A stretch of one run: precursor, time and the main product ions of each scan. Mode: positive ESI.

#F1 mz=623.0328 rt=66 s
331.951	24
393.976	34
413.980	17
477.991	42
540.004	100
558.009	31
602.032	18
623.040	72

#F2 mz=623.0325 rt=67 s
413.978	30
457.988	25
475.990	36
477.990	26
540.008	79
557.999	46
623.031	100

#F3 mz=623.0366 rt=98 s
457.985	25
476.001	19
478.995	19
540.007	75
558.023	18
623.035	100

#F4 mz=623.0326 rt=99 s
455.985	28
475.988	30
477.995	35
540.008	100
541.011	33
558.016	36
623.034	77

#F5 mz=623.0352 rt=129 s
393.970	37
475.990	45
477.990	67
540.008	86
558.032	38
623.032	100

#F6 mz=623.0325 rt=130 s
331.951	41
371.969	33
393.971	39
415.975	54
475.994	36
477.988	95
540.007	100
541.010	37
558.019	77
623.037	85

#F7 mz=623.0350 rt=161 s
477.991	34
478.994	24
540.004	100
541.006	28
558.027	25
623.031	66

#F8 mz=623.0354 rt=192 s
477.992	27
478.992	27
540.003	100
623.032	90

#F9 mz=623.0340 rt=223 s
413.985	25
475.997	24
477.996	36
540.009	100
558.014	34
623.040	56

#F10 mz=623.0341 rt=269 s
415.970	34
477.991	67
540.011	100
623.025	62

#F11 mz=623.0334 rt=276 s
477.982	24
540.007	87
558.017	85
623.034	100

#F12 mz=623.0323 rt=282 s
475.989	35
540.008	100
558.018	33
623.035	92

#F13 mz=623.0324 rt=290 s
393.969	32
540.008	100
558.018	77
623.037	86

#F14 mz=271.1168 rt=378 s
88.070	40
106.083	53
153.091	27
256.264	100

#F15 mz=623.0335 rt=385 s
123.038	24
125.017	28
209.080	27
540.010	100
541.014	23
558.025	41
623.030	86

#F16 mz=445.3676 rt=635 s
121.061	4
123.039	10
123.075	7
137.053	4
177.129	4
180.107	5
181.083	4
183.063	7
313.169	4
445.366	100

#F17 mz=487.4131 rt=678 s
123.038	9
123.078	4
137.055	6
163.111	3
179.106	3
182.081	3
183.059	4
197.078	7
209.074	6
221.113	4
223.092	3
237.105	3
239.088	4
255.122	3
271.114	3
295.156	2
403.317	3
485.395	11
487.413	100

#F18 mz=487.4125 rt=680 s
97.060	4
113.060	3
123.038	13
137.055	5
179.102	4
181.085	6
183.059	4
197.078	3
209.079	11
223.095	4
225.072	4
255.119	3
263.163	3
265.102	3
277.181	4
283.114	4
293.166	3
485.398	9
487.414	100

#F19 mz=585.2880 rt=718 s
121.060	25
123.038	100
177.085	23
181.083	48
191.069	20
193.084	36
195.101	33
197.078	27
209.077	21
211.089	23
221.116	28
223.094	20
237.112	27
239.088	20
253.146	21
255.124	37
267.119	33
323.146	26
325.164	25
329.155	43
341.157	42
529.460	35

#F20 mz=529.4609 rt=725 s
123.039	18
125.020	5
137.054	7
179.058	5
181.078	8
193.081	5
195.104	6
209.076	8
211.091	9
219.144	5
223.092	5
255.118	6
265.103	5
267.126	7
271.115	4
271.153	4
281.138	5
283.114	5
295.114	6
329.157	5
527.448	10
529.461	100

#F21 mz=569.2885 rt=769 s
121.061	22
123.039	100
137.054	84
181.083	50
183.061	22
193.082	26
207.098	22
209.078	55
237.107	34
251.127	32
253.108	30
253.137	27
255.120	34
263.128	22
265.103	22
267.121	31
279.124	32
295.111	29
295.153	31
309.135	27
323.150	31
325.160	23

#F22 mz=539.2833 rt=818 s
123.038	36
137.054	16
179.068	8
181.082	20
193.082	12
195.099	10
197.078	6
209.077	10
237.108	12
237.148	7
251.127	15
253.141	6
267.122	11
281.105	8
281.143	7
281.295	11
282.280	100
283.285	27
293.137	13
295.152	20
299.304	17
349.194	7

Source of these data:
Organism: Homo sapiens
Instrument: maXis
This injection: blank injection
Extract: ethyl acetate and methanol
Method: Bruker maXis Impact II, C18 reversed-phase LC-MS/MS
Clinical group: cystic fibrosis
Material: sputum
Project: Longitudinal CF Sputum Samples
